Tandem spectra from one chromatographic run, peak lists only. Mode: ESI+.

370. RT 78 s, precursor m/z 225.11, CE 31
[{208.08, 100%}]

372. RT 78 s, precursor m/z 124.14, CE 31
[{107.04, 100%}]

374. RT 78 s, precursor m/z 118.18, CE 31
[{72.16, 100%}]

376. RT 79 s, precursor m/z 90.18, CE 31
[{57.13, 2%} {61.00, 19%} {61.91, 88%} {71.24, 6%} {72.08, 100%} {73.11, 8%}]

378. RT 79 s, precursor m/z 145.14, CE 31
[{85.13, 100%} {86.11, 6%} {99.20, 2%} {103.08, 4%} {127.05, 41%}]

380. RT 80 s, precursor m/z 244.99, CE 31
[{113.15, 100%}]

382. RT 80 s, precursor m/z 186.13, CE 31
[{139.29, 2%} {140.13, 24%} {168.38, 11%} {169.09, 100%} {170.07, 3%}]

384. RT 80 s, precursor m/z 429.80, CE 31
[{162.08, 8%} {186.15, 58%} {294.07, 9%} {341.12, 100%} {342.13, 10%} {353.21, 21%} {354.18, 8%} {370.11, 11%} {371.19, 18%} {388.09, 7%}]

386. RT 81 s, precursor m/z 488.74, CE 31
[{164.19, 100%} {165.15, 10%} {245.00, 34%} {326.14, 33%} {327.15, 6%} {345.34, 3%} {444.83, 4%} {469.63, 8%} {470.28, 6%} {471.10, 11%}]

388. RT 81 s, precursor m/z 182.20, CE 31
[{134.16, 3%} {135.37, 2%} {136.10, 23%} {138.27, 3%} {163.04, 4%} {165.01, 100%} {166.14, 2%}]

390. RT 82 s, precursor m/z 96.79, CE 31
[{55.06, 5%} {56.25, 4%} {68.06, 5%} {69.16, 100%} {79.11, 36%} {82.16, 6%} {96.97, 5%}]

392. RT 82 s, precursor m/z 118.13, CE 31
[{72.12, 100%} {76.16, 2%} {100.09, 56%}]

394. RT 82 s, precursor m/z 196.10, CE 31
[{164.06, 4%} {178.01, 100%} {179.12, 7%} {196.07, 28%}]

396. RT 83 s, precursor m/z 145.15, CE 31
[{85.09, 100%} {86.09, 6%} {103.10, 5%} {127.15, 42%}]

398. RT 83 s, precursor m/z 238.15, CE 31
[{178.09, 4%} {192.13, 8%} {194.13, 25%} {195.12, 3%} {202.09, 3%} {220.13, 100%} {221.12, 10%}]

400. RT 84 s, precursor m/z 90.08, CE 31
[{60.84, 17%} {61.82, 95%} {72.10, 100%} {73.13, 11%} {90.21, 5%}]

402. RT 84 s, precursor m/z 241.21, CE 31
[{84.10, 20%} {98.14, 4%} {128.18, 29%} {144.09, 16%} {196.10, 100%} {197.19, 11%} {213.18, 5%} {222.13, 14%} {223.12, 4%} {241.20, 5%}]

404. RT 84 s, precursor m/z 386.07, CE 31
[{134.09, 5%} {232.17, 2%} {250.13, 100%}]

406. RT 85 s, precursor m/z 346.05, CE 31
[{152.09, 100%}]

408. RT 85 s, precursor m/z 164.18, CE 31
[{89.05, 17%} {107.14, 70%} {118.09, 27%} {132.03, 100%} {134.04, 61%} {137.07, 35%} {145.12, 17%} {146.09, 22%} {147.15, 19%} {164.12, 18%}]

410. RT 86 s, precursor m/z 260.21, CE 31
[{84.11, 22%} {129.09, 100%} {130.18, 5%} {147.09, 15%} {197.11, 3%} {213.05, 4%} {241.06, 60%} {242.16, 25%} {243.13, 63%} {244.22, 2%}]

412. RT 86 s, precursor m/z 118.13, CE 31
[{72.13, 100%}]

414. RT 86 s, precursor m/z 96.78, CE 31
[{55.16, 25%} {67.17, 4%} {69.07, 100%} {79.13, 44%} {97.06, 15%}]

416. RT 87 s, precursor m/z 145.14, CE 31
[{85.12, 100%} {86.12, 7%} {103.09, 5%} {127.11, 42%}]

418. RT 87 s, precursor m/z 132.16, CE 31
[{86.23, 100%}]

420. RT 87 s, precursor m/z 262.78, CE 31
[{86.21, 5%} {130.98, 6%} {132.18, 100%} {173.05, 15%} {186.99, 20%} {217.14, 7%} {230.92, 46%} {244.07, 7%} {245.16, 12%} {248.90, 7%}]

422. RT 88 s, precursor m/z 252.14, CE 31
[{136.08, 36%} {137.16, 3%} {162.12, 31%} {163.19, 3%} {188.07, 6%} {192.08, 12%} {206.06, 60%} {207.04, 6%} {234.08, 100%} {235.14, 12%}]

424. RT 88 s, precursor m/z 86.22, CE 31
[{69.10, 100%}]

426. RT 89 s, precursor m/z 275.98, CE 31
[{145.08, 26%} {257.11, 2%} {258.16, 100%}]

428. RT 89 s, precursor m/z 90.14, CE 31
[{60.54, 8%} {61.84, 44%} {72.10, 100%} {73.13, 11%}]

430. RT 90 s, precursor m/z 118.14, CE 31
[{72.09, 100%}]

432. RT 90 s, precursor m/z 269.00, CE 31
[{137.20, 100%}]

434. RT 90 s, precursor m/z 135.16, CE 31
[{89.15, 100%}]

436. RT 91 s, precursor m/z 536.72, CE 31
[{269.02, 100%} {400.98, 3%}]

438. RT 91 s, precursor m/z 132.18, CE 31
[{86.25, 100%}]

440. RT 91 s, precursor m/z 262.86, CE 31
[{131.07, 48%} {132.11, 33%} {173.12, 19%} {187.07, 24%} {204.19, 100%} {215.98, 45%} {217.20, 22%} {230.94, 62%} {243.93, 51%} {245.17, 24%}]

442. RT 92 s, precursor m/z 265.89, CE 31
[{131.16, 14%} {132.19, 24%} {135.13, 13%} {180.16, 13%} {191.05, 100%} {192.12, 13%} {218.94, 16%} {236.96, 8%} {247.10, 24%} {251.12, 17%}]

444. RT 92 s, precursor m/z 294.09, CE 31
[{276.13, 100%}]

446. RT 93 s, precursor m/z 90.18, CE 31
[{72.06, 100%}]

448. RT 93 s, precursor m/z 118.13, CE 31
[{72.12, 100%}]

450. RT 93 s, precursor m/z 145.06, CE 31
[{85.12, 100%} {86.10, 6%} {99.19, 3%} {103.16, 5%} {127.04, 49%}]

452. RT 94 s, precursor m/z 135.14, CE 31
[{86.16, 2%} {89.11, 100%}]

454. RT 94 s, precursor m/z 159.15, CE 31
[{99.13, 100%} {100.11, 65%} {117.15, 11%} {141.02, 23%}]

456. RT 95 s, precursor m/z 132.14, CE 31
[{86.23, 100%}]

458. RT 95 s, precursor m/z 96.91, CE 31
[{55.02, 21%} {57.19, 5%} {57.91, 8%} {67.10, 3%} {68.49, 17%} {69.15, 100%} {79.12, 54%} {97.21, 6%}]

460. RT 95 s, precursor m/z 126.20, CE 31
[{109.18, 100%}]

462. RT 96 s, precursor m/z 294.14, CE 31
[{276.17, 100%}]

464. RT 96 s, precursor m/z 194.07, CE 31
[{152.10, 100%}]

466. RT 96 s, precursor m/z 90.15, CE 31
[{61.24, 47%} {61.96, 99%} {72.09, 100%} {73.04, 10%}]

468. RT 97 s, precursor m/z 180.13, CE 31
[{110.09, 27%} {133.17, 25%} {134.17, 38%} {135.11, 32%} {137.10, 100%} {138.19, 33%} {162.06, 60%} {163.14, 61%} {165.19, 7%} {180.10, 50%}]

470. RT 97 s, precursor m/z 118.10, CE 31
[{72.23, 100%}]

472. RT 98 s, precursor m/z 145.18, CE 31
[{85.14, 100%} {86.11, 7%} {99.13, 2%} {103.11, 5%} {127.07, 44%}]

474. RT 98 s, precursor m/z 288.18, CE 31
[{270.13, 100%}]

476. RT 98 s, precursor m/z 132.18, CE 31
[{86.23, 100%}]

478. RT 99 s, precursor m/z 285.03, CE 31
[{153.04, 100%}]

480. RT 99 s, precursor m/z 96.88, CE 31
[{55.08, 19%} {67.09, 8%} {68.16, 9%} {69.20, 100%} {79.24, 53%} {81.16, 11%} {97.22, 4%}]

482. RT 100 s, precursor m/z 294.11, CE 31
[{210.22, 5%} {276.13, 100%}]

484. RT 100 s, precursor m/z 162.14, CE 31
[{90.10, 12%} {116.05, 37%} {144.00, 100%}]

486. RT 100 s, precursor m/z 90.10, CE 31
[{56.95, 2%} {61.23, 41%} {61.99, 74%} {71.26, 3%} {72.14, 100%} {73.03, 8%} {90.07, 3%}]

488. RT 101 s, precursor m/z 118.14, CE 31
[{72.12, 100%}]

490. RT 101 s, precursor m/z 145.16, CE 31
[{85.12, 100%} {86.16, 6%} {98.17, 2%} {99.07, 2%} {103.23, 4%} {127.06, 45%}]

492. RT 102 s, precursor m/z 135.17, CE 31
[{89.15, 100%} {107.15, 2%}]

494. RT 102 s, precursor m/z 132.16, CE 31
[{86.15, 100%}]

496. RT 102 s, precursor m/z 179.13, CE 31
[{133.13, 19%} {146.00, 7%} {147.05, 9%} {150.02, 14%} {151.05, 20%} {160.09, 8%} {161.08, 12%} {162.09, 100%} {163.15, 11%} {179.11, 16%}]

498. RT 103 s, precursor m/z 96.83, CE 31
[{53.21, 5%} {55.18, 19%} {56.21, 5%} {57.21, 3%} {66.97, 12%} {68.26, 4%} {69.19, 100%} {75.24, 5%} {79.13, 29%} {97.06, 20%}]

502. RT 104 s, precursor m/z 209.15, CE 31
[{163.13, 2%} {192.05, 100%}]

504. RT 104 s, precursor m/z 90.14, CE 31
[{58.25, 3%} {60.42, 16%} {61.55, 85%} {62.16, 82%} {72.10, 100%} {73.27, 2%} {90.10, 2%}]

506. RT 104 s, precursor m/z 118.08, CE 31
[{72.16, 100%}]

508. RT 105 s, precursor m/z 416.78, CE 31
[{192.15, 23%} {209.10, 100%} {399.21, 4%} {400.14, 3%}]

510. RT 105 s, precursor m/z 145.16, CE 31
[{85.11, 100%} {86.12, 7%} {99.15, 3%} {103.09, 4%} {127.05, 49%}]

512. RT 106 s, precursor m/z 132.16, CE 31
[{86.14, 100%}]

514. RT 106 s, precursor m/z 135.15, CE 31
[{89.27, 100%}]

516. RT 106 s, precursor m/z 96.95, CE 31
[{54.94, 15%} {68.54, 12%} {69.19, 100%} {70.02, 7%} {79.08, 53%}]

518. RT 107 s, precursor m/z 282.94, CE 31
[{137.07, 100%} {138.17, 2%} {237.08, 2%} {264.13, 3%} {265.17, 3%}]

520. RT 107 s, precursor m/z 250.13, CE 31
[{136.12, 100%} {137.15, 4%} {232.10, 3%}]

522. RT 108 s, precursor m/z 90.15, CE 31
[{60.12, 8%} {61.43, 47%} {62.11, 91%} {72.05, 100%} {73.14, 4%} {90.05, 3%}]

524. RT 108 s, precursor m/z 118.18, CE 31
[{72.24, 100%}]

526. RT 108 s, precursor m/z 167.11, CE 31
[{110.05, 100%} {111.07, 54%} {120.11, 21%} {121.14, 41%} {134.99, 71%} {138.17, 20%} {139.17, 17%} {148.16, 14%} {149.11, 52%} {167.17, 9%}]

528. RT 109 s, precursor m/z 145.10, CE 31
[{85.13, 100%} {86.18, 6%} {99.09, 2%} {103.16, 5%} {127.06, 43%}]

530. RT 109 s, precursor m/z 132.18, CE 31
[{86.15, 100%}]

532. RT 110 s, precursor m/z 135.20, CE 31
[{89.15, 100%}]

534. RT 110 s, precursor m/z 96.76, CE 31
[{55.05, 31%} {69.02, 100%} {77.92, 7%} {79.14, 26%}]

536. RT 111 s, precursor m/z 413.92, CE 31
[{130.20, 3%} {137.11, 13%} {200.17, 8%} {218.11, 4%} {224.07, 17%} {242.08, 26%} {260.07, 35%} {277.95, 100%}]

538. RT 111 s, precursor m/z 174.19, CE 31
[{127.19, 17%} {128.20, 100%} {157.10, 3%}]

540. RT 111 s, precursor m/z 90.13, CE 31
[{60.91, 33%} {61.89, 80%} {72.13, 100%} {73.17, 12%} {90.19, 6%}]

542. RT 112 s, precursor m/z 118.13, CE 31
[{72.11, 100%}]

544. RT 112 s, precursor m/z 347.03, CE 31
[{128.18, 5%} {174.15, 100%}]

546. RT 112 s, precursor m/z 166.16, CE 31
[{120.10, 100%} {121.10, 2%} {149.04, 4%}]

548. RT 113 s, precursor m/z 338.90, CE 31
[{120.20, 7%} {128.22, 3%} {166.06, 82%} {174.12, 100%} {321.17, 2%}]

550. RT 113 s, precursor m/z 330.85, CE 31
[{120.15, 5%} {166.14, 100%}]

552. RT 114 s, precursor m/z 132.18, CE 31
[{86.14, 100%} {103.14, 6%} {104.13, 4%}]

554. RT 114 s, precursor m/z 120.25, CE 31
[{72.13, 11%} {73.10, 14%} {74.21, 23%} {79.14, 4%} {91.24, 4%} {93.17, 64%} {94.00, 5%} {102.21, 21%} {103.11, 48%} {120.18, 100%}]

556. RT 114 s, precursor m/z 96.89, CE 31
[{55.18, 53%} {69.13, 21%} {79.20, 100%} {82.09, 18%}]

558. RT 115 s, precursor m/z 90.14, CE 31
[{60.32, 6%} {61.28, 21%} {61.99, 84%} {72.04, 100%} {73.22, 7%}]

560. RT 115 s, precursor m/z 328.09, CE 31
[{310.18, 100%}]

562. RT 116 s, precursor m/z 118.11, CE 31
[{72.15, 100%}]

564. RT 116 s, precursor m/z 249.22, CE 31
[{81.14, 14%} {85.09, 22%} {95.09, 19%} {113.16, 23%} {122.14, 15%} {137.15, 100%} {138.16, 9%} {178.17, 40%} {221.24, 16%} {249.18, 22%}]

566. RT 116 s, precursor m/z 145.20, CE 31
[{85.15, 100%} {86.10, 7%} {99.15, 3%} {103.13, 6%} {127.07, 47%}]

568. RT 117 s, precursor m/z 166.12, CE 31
[{120.10, 100%} {149.05, 5%}]

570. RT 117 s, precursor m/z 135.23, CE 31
[{89.13, 100%} {107.19, 2%}]

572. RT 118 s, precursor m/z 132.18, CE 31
[{86.09, 100%}]

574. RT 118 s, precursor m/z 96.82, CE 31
[{55.19, 21%} {67.23, 5%} {69.15, 100%} {70.16, 3%} {78.18, 6%} {79.14, 61%}]

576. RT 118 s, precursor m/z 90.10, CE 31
[{56.51, 3%} {58.28, 3%} {60.85, 31%} {61.50, 52%} {62.12, 100%} {71.26, 5%} {72.15, 90%} {73.14, 11%}]

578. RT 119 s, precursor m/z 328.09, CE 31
[{310.17, 100%}]

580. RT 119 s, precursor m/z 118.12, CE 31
[{72.13, 100%}]

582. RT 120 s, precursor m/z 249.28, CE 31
[{81.11, 16%} {85.10, 26%} {95.10, 22%} {113.12, 27%} {122.19, 18%} {137.13, 100%} {138.25, 13%} {178.18, 42%} {221.20, 21%} {249.23, 25%}]

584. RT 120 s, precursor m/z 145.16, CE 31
[{85.12, 100%} {86.11, 6%} {99.09, 3%} {103.13, 5%} {127.07, 47%}]

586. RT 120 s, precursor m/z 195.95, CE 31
[{58.12, 12%} {70.15, 13%} {89.15, 17%} {133.09, 18%} {138.16, 24%} {163.92, 100%} {168.06, 13%} {177.11, 16%} {178.08, 15%} {179.18, 7%}]

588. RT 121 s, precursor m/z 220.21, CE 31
[{72.12, 2%} {90.08, 40%} {116.15, 4%} {174.23, 3%} {184.08, 23%} {202.05, 100%} {203.13, 2%}]

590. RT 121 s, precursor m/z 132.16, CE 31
[{86.15, 100%}]

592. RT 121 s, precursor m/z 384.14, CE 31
[{252.16, 100%} {253.22, 5%}]

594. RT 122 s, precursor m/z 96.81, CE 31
[{55.10, 90%} {68.17, 24%} {69.22, 95%} {79.14, 100%} {97.14, 7%}]

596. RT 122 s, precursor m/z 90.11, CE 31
[{57.27, 3%} {61.20, 26%} {62.00, 60%} {72.03, 100%} {72.95, 8%} {90.03, 4%}]

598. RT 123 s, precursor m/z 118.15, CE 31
[{72.11, 100%}]

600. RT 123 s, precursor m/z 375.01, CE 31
[{249.27, 2%} {283.87, 2%} {302.04, 2%} {304.34, 2%} {313.71, 4%} {314.41, 4%} {340.19, 85%} {356.48, 9%} {357.40, 45%} {358.05, 100%}]

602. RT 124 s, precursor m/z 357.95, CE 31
[{137.17, 3%} {154.04, 3%} {196.17, 100%} {340.15, 4%} {341.19, 3%}]

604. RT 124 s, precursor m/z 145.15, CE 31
[{85.11, 100%} {86.17, 5%} {103.09, 4%} {127.05, 33%}]

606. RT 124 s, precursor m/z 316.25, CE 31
[{159.19, 4%} {176.11, 12%} {184.15, 2%} {216.14, 100%} {217.15, 7%} {260.13, 4%}]

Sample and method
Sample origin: Rattus norvegicus
Acquired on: Thermo Q Exactive Orbitrap
Method: positive mode, reversed phase C18-PFP
Material: brain tissue
Sample: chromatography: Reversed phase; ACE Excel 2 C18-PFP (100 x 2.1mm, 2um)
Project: Cocaine administration and withdrawal
